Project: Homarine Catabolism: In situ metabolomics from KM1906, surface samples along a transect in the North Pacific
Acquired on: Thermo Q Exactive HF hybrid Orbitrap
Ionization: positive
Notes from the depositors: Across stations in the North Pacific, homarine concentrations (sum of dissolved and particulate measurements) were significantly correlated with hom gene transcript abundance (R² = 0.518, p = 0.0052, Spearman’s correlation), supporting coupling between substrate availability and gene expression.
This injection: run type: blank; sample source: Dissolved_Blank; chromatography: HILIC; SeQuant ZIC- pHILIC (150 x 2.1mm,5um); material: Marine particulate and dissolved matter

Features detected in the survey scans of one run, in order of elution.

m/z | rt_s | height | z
342.901 | 856 | 2.6e4 | -
224.979 | 856 | 2.2e4 | -
618.804 | 856 | 2.2e4 | -
354.051 | 856 | 2.0e4 | -
205.947 | 856 | 1.7e4 | -
223.945 | 856 | 1.6e4 | -
130.061 | 856 | 1.5e4 | -
212.212 | 856 | 1.5e4 | -
340.865 | 857 | 4.8e4 | -
236.985 | 857 | 2.1e4 | -
202.997 | 857 | 1.8e4 | -
373.950 | 858 | 3.4e4 | -
297.898 | 858 | 3.4e4 | -
520.356 | 858 | 2.7e4 | -
404.819 | 858 | 1.9e4 | -
360.906 | 858 | 1.5e4 | -
314.147 | 858 | 1.4e4 | -
218.975 | 859 | 5.2e4 | -
278.862 | 859 | 4.3e4 | -
502.787 | 859 | 2.1e4 | -
401.870 | 859 | 1.7e4 | -
241.003 | 859 | 1.6e4 | -
108.045 | 859 | 1.5e4 | -
198.944 | 859 | 1.4e4 | -
60.058 | 860 | 4.7e4 | -
158.913 | 860 | 3.1e4 | -
460.815 | 860 | 2.4e4 | -
176.962 | 860 | 2.2e4 | -
371.865 | 860 | 1.7e4 | -
356.280 | 860 | 1.6e4 | -
335.910 | 861 | 2.0e4 | -
93.070 | 861 | 2.0e4 | -
144.934 | 862 | 3.4e4 | -
405.913 | 862 | 2.9e4 | -
188.128 | 862 | 1.7e4 | -
107.061 | 862 | 1.4e4 | -
105.070 | 862 | 1.4e4 | -
727.820 | 862 | 2.0e4 | -
259.928 | 862 | 1.9e4 | -
398.812 | 862 | 1.7e4 | -
195.088 | 862 | 1.7e4 | -
227.271 | 862 | 1.4e4 | -
197.154 | 862 | 1.4e4 | -
372.926 | 863 | 7.0e4 | -
285.964 | 863 | 6.0e4 | -
712.953 | 863 | 4.4e4 | -
264.884 | 863 | 4.3e4 | -
492.876 | 863 | 4.0e4 | -
486.859 | 863 | 3.0e4 | -
481.904 | 863 | 2.9e4 | -
254.973 | 863 | 2.4e4 | -
261.943 | 863 | 2.3e4 | -
303.915 | 863 | 1.8e4 | -
161.059 | 863 | 1.8e4 | -
215.961 | 863 | 1.5e4 | -
170.118 | 863 | 1.5e4 | -
489.916 | 863 | 1.5e4 | -
606.809 | 863 | 1.4e4 | -
235.951 | 864 | 6.6e4 | -
487.921 | 864 | 6.6e4 | -
482.965 | 864 | 6.4e4 | -
478.010 | 864 | 3.4e4 | -
412.891 | 864 | 2.6e4 | -
380.885 | 864 | 2.1e4 | -
250.017 | 864 | 1.7e4 | -
135.024 | 864 | 1.5e4 | -
560.942 | 864 | 1.5e4 | -
680.892 | 864 | 1.4e4 | -
617.780 | 864 | 1.4e4 | -
445.949 | 865 | 2.6e4 | -
722.864 | 865 | 2.5e4 | -
183.102 | 865 | 1.8e4 | -
97.017 | 865 | 1.8e4 | -
211.005 | 865 | 1.5e4 | -
716.848 | 865 | 1.4e4 | -
384.833 | 865 | 1.4e4 | -
721.802 | 865 | 1.4e4 | -
367.971 | 866 | 7.0e4 | -
230.995 | 866 | 4.2e4 | -
601.853 | 866 | 1.9e4 | -
120.957 | 866 | 1.8e4 | -
402.867 | 866 | 1.6e4 | -
172.097 | 866 | 1.5e4 | -
198.934 | 866 | 1.5e4 | -
597.959 | 867 | 6.0e4 | -
179.010 | 867 | 4.2e4 | -
363.016 | 867 | 3.9e4 | -
366.910 | 867 | 3.0e4 | -
593.004 | 867 | 3.0e4 | -
450.904 | 867 | 2.3e4 | -
330.954 | 867 | 1.9e4 | -
707.998 | 867 | 1.8e4 | -
151.097 | 867 | 1.5e4 | -
827.947 | 867 | 1.5e4 | -
602.915 | 868 | 5.9e4 | -
292.942 | 868 | 4.9e4 | -
717.909 | 868 | 3.4e4 | -
375.930 | 868 | 2.0e4 | -
599.955 | 868 | 1.9e4 | -
281.008 | 868 | 1.7e4 | -
243.992 | 868 | 1.6e4 | -
491.815 | 868 | 1.5e4 | -
604.912 | 868 | 1.4e4 | -
240.906 | 869 | 7.1e4 | -
377.882 | 869 | 4.8e4 | -
607.870 | 869 | 3.5e4 | -
417.847 | 869 | 2.8e4 | -
612.825 | 869 | 2.5e4 | -
497.832 | 869 | 2.0e4 | -
251.985 | 869 | 1.9e4 | -
455.859 | 869 | 1.8e4 | -
186.149 | 869 | 1.8e4 | -
166.015 | 871 | 5.6e4 | -
338.924 | 871 | 3.9e4 | -
333.969 | 871 | 2.6e4 | -
244.024 | 872 | 2.5e4 | -
319.879 | 872 | 2.2e4 | -
156.102 | 873 | 1.5e4 | -
210.196 | 873 | 1.4e4 | -
493.900 | 874 | 1.9e4 | -
199.930 | 874 | 1.5e4 | -
198.896 | 874 | 1.4e4 | -
306.852 | 875 | 2.2e4 | -
238.888 | 875 | 1.8e4 | -
211.169 | 875 | 1.4e4 | -
358.201 | 875 | 1.4e4 | -
240.956 | 876 | 5.8e4 | -
498.855 | 876 | 5.3e4 | 1
239.923 | 876 | 5.2e4 | -
420.878 | 876 | 4.8e4 | -
300.928 | 876 | 3.2e4 | -
618.804 | 876 | 2.3e4 | -
497.858 | 876 | 1.9e4 | -
338.885 | 876 | 1.7e4 | -
360.867 | 876 | 1.6e4 | -
270.885 | 876 | 1.5e4 | -
451.928 | 876 | 1.4e4 | -
185.154 | 876 | 1.4e4 | -
329.280 | 876 | 1.4e4 | -
342.900 | 877 | 4.0e4 | -
520.838 | 877 | 1.9e4 | -
576.832 | 877 | 1.9e4 | -
223.945 | 877 | 1.7e4 | -
276.976 | 877 | 1.5e4 | -
101.035 | 877 | 1.5e4 | -
204.913 | 878 | 5.8e4 | -
139.075 | 878 | 1.9e4 | -
442.860 | 878 | 1.8e4 | -
166.916 | 878 | 1.8e4 | -
315.301 | 878 | 1.4e4 | -
295.973 | 878 | 1.9e4 | -
288.290 | 878 | 1.5e4 | -
436.342 | 878 | 1.4e4 | -
144.081 | 881 | 1.7e4 | -
116.082 | 882 | 1.6e4 | -
137.057 | 882 | 1.6e4 | -
120.081 | 882 | 1.6e4 | -
314.147 | 882 | 1.4e4 | -
404.859 | 883 | 1.7e4 | -
678.827 | 883 | 1.5e4 | -
416.373 | 883 | 1.5e4 | -
70.041 | 884 | 1.6e4 | -
119.062 | 884 | 1.5e4 | -
208.935 | 885 | 2.3e4 | -
97.051 | 885 | 1.6e4 | -
141.047 | 886 | 1.8e4 | -
230.248 | 886 | 1.6e4 | -
113.046 | 886 | 1.6e4 | -
143.011 | 886 | 1.5e4 | -
379.903 | 886 | 1.5e4 | -
113.060 | 886 | 1.5e4 | -
480.861 | 886 | 1.5e4 | -
416.862 | 887 | 1.6e4 | -
547.916 | 887 | 1.4e4 | -
250.051 | 888 | 2.5e4 | -
152.128 | 888 | 2.0e4 | -
180.102 | 888 | 1.7e4 | -
477.869 | 888 | 1.7e4 | -
214.984 | 888 | 1.6e4 | -
210.196 | 888 | 1.4e4 | -
294.952 | 889 | 5.5e4 | -
107.061 | 889 | 2.0e4 | -
333.056 | 889 | 1.5e4 | -
193.002 | 890 | 1.9e4 | -
268.250 | 890 | 1.6e4 | -
604.821 | 890 | 1.6e4 | -
102.034 | 890 | 1.5e4 | -
218.975 | 890 | 1.5e4 | -
112.095 | 891 | 1.6e4 | -
124.041 | 892 | 1.5e4 | -
402.885 | 892 | 3.6e4 | -
200.968 | 892 | 1.9e4 | -
378.863 | 892 | 1.9e4 | -
506.853 | 892 | 1.6e4 | -
157.122 | 892 | 1.4e4 | -
274.910 | 893 | 1.7e4 | -
230.175 | 893 | 1.6e4 | -
356.280 | 893 | 1.6e4 | -
109.065 | 893 | 1.5e4 | -
136.112 | 893 | 1.5e4 | -
